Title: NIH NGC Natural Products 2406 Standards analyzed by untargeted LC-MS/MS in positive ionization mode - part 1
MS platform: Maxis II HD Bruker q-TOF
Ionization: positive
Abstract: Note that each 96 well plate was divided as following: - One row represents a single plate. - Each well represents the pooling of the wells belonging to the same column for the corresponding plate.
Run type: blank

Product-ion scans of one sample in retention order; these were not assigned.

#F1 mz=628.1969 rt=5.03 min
Intense, 25-100%: 91.0568 223.0644 225.0438 285.0091 299.0612 355.0710 359.0308 371.1022. Moderate, 5-25%: 167.0545 356.0692.

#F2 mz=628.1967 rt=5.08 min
Intense, 25-100%: 91.0584 223.0661 225.0454 285.0120 299.0623 355.0713 371.1020. Moderate, 5-25%: 267.0034 356.0684 359.0262.

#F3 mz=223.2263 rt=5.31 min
Intense, 25-100%: 91.0522 93.0709 107.0854 149.1329 150.1346. Moderate, 5-25%: 80.0578 105.0448 106.0484 119.0595 136.1230.

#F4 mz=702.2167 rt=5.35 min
Intense, 25-100%: 167.0561 223.0647 225.0439 285.0101 299.0631 355.0717 359.0275 371.1012 429.0899 445.1210.

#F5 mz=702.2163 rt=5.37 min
Intense, 25-100%: 91.0577 167.0562 223.0654 225.0425 285.0096 299.0621 355.0707 359.0298 371.1013 429.0878.

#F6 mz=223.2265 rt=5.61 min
Intense, 25-100%: 94.0725 108.0894 149.1352 150.1361. Moderate, 5-25%: 91.0544 103.9416 121.0993 124.1187 135.1176 136.1233.

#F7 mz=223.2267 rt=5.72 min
Intense, 25-100%: 108.0897 124.1216 149.1353 150.1357 206.1992. Moderate, 5-25%: 81.0688 91.0559 93.0706 105.0467 223.2282.

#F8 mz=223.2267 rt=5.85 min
Intense, 25-100%: 80.0608 93.0745 94.0733 107.0858 108.0872 149.1335 150.1366 206.1996. Moderate, 5-25%: 91.0541 105.0662.

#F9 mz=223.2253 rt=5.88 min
Intense, 25-100%: 149.1325 150.1371 206.1965. Moderate, 5-25%: 80.0567 91.0538 92.0595 93.0683 105.0440 109.0999 122.1034.

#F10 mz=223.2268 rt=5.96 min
Intense, 25-100%: 91.0541 93.0702 108.0902 149.1344 150.1357 206.1985. Moderate, 5-25%: 105.0683 107.0886 122.1040 136.1217.

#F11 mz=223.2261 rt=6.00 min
Intense, 25-100%: 91.0555 108.0909 149.1334 150.1364. Moderate, 5-25%: 92.0563 94.0735 105.0702 107.0857 109.1051 206.1998.

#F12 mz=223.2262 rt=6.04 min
Intense, 25-100%: 108.0886 149.1346 150.1370. Moderate, 5-25%: 92.0597 93.0696 94.0734 107.0875 109.1026 136.1203 206.2007.

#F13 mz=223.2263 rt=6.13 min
Intense, 25-100%: 93.0721 105.0690 107.0860 149.1347 150.1362. Moderate, 5-25%: 91.0554 94.0720 108.0877 119.0604 135.1165.

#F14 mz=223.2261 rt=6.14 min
Intense, 25-100%: 91.0577 107.0863 149.1325 150.1385. Moderate, 5-25%: 93.0686 96.0892 106.0446 108.0884 121.1026 206.1992.

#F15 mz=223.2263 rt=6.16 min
Intense, 25-100%: 79.0547 93.0699 107.0849 108.0902 123.1166 149.1323 150.1375 206.2003. Moderate, 5-25%: 121.1005 122.1022.

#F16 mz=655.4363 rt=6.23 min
Intense, 25-100%: 445.2728 460.2950 655.4406. Moderate, 5-25%: 446.2829 461.2999. Faint, 0-5%: 417.2378 443.1157 443.2952 445.1970 463.2750.

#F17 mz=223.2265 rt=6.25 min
Intense, 25-100%: 107.0857 108.0871 149.1317 150.1358 206.1995. Moderate, 5-25%: 91.0547 93.0682 94.0749 105.0459 122.1031.

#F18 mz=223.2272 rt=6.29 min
Intense, 25-100%: 91.0526 93.0705 149.1338 150.1357. Moderate, 5-25%: 79.0567 94.0738 105.0400 108.0883 109.0974 206.2033.

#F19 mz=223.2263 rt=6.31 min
Intense, 25-100%: 93.0718 94.0740 124.1220 149.1344 150.1384. Moderate, 5-25%: 96.0909 108.0901 120.0646 136.1220 206.2045.

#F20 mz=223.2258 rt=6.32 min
Intense, 25-100%: 91.0521 92.0619 94.0763 108.0891 149.1352 150.1376 206.2019. Moderate, 5-25%: 95.0835 96.0904 107.0849.

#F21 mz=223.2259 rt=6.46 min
Intense, 25-100%: 107.0859 108.0895 150.1369 206.1999. Moderate, 5-25%: 91.0528 93.0702 105.0713 122.1063 149.1370 223.2297.

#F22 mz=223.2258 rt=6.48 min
Intense, 25-100%: 93.0727 149.1326 150.1350 206.2001. Moderate, 5-25%: 91.0572 92.0617 94.0759 107.0851 121.1020 136.1221.

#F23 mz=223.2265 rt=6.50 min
Intense, 25-100%: 92.0587 93.0686 149.1327 150.1358 206.1990. Moderate, 5-25%: 91.0558 95.0834 107.0871 108.0915 121.1023.

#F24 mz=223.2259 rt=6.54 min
Intense, 25-100%: 91.0511 92.0583 93.0716 108.0874 122.1060 149.1335 150.1380 206.2006. Moderate, 5-25%: 123.1163 135.1134.

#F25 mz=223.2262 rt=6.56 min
Intense, 25-100%: 108.0890 149.1335 150.1371. Moderate, 5-25%: 80.0561 93.0695 94.0754 107.0815 121.0962 164.1492 206.1947.

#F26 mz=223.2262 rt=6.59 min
Intense, 25-100%: 94.0735 108.0895 149.1329 150.1366 206.2018. Moderate, 5-25%: 82.0728 95.0782 105.0442 124.1199 136.1214.

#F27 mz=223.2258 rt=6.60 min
Intense, 25-100%: 93.0691 105.0434 149.1343 150.1363. Moderate, 5-25%: 81.0703 91.0570 108.0907 121.0974 135.1177 206.1972.

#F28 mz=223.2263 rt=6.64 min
Intense, 25-100%: 92.0582 96.0913 107.0844 108.0902 149.1303 150.1372 206.1987. Moderate, 5-25%: 122.1052 124.1194 205.2039.

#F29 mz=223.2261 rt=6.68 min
Intense, 25-100%: 150.1358. Moderate, 5-25%: 80.0597 81.0694 92.0588 93.0712 94.0751 108.0876 121.1000 149.1321 206.2006.

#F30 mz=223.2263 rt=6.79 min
Intense, 25-100%: 79.0543 93.0695 94.0746 107.0848 149.1329 150.1387 206.2018. Moderate, 5-25%: 95.0856 121.1040 164.1539.

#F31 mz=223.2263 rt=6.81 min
Intense, 25-100%: 91.0553 107.0851 108.0877 121.1022 149.1337 150.1364 206.2009. Moderate, 5-25%: 93.0697 105.0717 122.1090.

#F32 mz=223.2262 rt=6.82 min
Intense, 25-100%: 95.0858 107.0864 108.0904 149.1357 150.1364 206.1978. Moderate, 5-25%: 79.0489 91.0555 105.0678 119.0895.

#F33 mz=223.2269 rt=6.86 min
Intense, 25-100%: 93.0701 94.0747 107.0851 149.1342 150.1358. Moderate, 5-25%: 106.0715 109.1009 119.0859 121.1001 206.2011.

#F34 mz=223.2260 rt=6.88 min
Intense, 25-100%: 94.0733 107.0874 122.1056 150.1385 206.1986. Moderate, 5-25%: 81.0723 109.0997 110.1062 135.1186 149.1348.

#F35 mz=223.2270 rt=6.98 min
Intense, 25-100%: 105.0709 109.0987 122.1070 149.1341 150.1358 206.1995. Moderate, 5-25%: 94.0708 106.0758 108.0878 124.1238.

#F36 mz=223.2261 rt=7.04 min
Intense, 25-100%: 107.0843 108.0914 122.1068 123.1161 149.1362 150.1362. Moderate, 5-25%: 79.0560 92.0581 93.0700 206.1991.

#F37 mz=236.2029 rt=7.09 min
Intense, 25-100%: 236.2016. Moderate, 5-25%: 79.0594 81.0664 92.0580 107.0882 109.1020 131.0858 138.1283 147.1157 219.1811.

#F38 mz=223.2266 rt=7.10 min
Intense, 25-100%: 149.1323 150.1368. Moderate, 5-25%: 79.0561 92.0594 93.0680 105.0436 107.0859 108.0899 110.1038 206.1976.

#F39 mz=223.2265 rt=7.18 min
Intense, 25-100%: 79.0525 91.0540 93.0677 105.0450 121.0982 149.1351 150.1368 206.1983. Moderate, 5-25%: 108.0900 135.1182.

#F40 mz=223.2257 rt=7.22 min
Intense, 25-100%: 92.0574 93.0703 94.0734 107.0827 108.0902 122.1047 136.1224 149.1331 150.1380 206.2003.

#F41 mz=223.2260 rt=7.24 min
Intense, 25-100%: 92.0558 93.0714 95.0479 106.0457 107.0859 108.0899 136.1229 149.1338 150.1356 206.1996.

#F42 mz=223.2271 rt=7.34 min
Intense, 25-100%: 93.0705 149.1333 150.1367. Moderate, 5-25%: 84.0926 91.0535 94.0748 107.0858 119.0645 121.0994 206.1965.

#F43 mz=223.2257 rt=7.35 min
Intense, 25-100%: 121.1010 149.1324 150.1350 206.1983. Moderate, 5-25%: 93.0678 96.0564 96.0897 107.0824 109.0640 124.1174.

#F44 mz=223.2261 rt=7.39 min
Intense, 25-100%: 92.0581 93.0712 107.0851 108.0900 109.1020 110.1061 121.1021 149.1298 150.1372. Moderate, 5-25%: 79.0539.

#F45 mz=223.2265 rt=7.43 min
Intense, 25-100%: 93.0698 106.0703 108.0872 149.1352 150.1366 206.2021. Moderate, 5-25%: 79.0555 81.0742 107.0892 122.1038.

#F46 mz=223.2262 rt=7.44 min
Intense, 25-100%: 94.0753 107.0845 149.1358 150.1376. Moderate, 5-25%: 81.0696 91.0539 93.0765 105.0465 121.1019 205.1994.

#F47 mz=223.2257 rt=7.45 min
Intense, 25-100%: 108.0866 121.1020 122.1035 149.1343 150.1360 206.2015. Moderate, 5-25%: 94.0745 95.0500 123.1173 164.1543.

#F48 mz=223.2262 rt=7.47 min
Intense, 25-100%: 91.0561 93.0673 94.0752 107.0884 108.0889 149.1334 150.1361 206.1985. Moderate, 5-25%: 105.0707 135.1145.

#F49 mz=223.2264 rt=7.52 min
Intense, 25-100%: 149.1336 150.1364. Moderate, 5-25%: 91.0522 93.0712 105.0710 108.0868 121.1015 124.1189 135.1150 206.2013.

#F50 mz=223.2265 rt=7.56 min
Intense, 25-100%: 80.0591 91.0556 92.0582 94.0721 107.0895 121.1016 149.1322 150.1367 206.1968 223.2281.

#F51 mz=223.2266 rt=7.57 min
Intense, 25-100%: 149.1307 150.1358 206.2001. Moderate, 5-25%: 91.0543 92.0602 94.0732 106.0706 108.0876 119.0599 148.9081.

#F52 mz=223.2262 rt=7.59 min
Intense, 25-100%: 93.0687 94.0749 149.1337 150.1358 206.2013. Moderate, 5-25%: 95.0802 107.0838 108.0866 109.0959 122.1082.

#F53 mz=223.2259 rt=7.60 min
Intense, 25-100%: 149.1317 150.1378. Moderate, 5-25%: 79.0516 81.0692 91.0537 93.0626 107.0878 122.1040 163.1371 206.1975.

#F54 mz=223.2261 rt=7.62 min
Intense, 25-100%: 149.1330 150.1369. Moderate, 5-25%: 79.0534 94.0742 107.0851 109.1002 122.1055 124.1189 136.1206 206.2002.

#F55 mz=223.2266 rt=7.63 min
Intense, 25-100%: 107.0863 150.1375 206.1997. Moderate, 5-25%: 92.0562 93.0710 94.0731 105.0685 120.0703 122.1055 149.1345.

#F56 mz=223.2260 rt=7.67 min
Intense, 25-100%: 108.0922 149.1305 150.1367 206.1992. Moderate, 5-25%: 79.0543 81.0717 93.0712 106.0454 119.0591 120.0901.

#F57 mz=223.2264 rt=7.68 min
Intense, 25-100%: 108.0912 149.1312 150.1372 206.2021. Moderate, 5-25%: 82.0763 91.0528 109.0673 119.0618 124.1210 136.1224.

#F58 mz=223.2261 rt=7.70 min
Intense, 25-100%: 93.0724 107.0856 149.1312 150.1375 206.1988. Moderate, 5-25%: 79.0539 106.0726 121.0990 122.1044 136.1200.
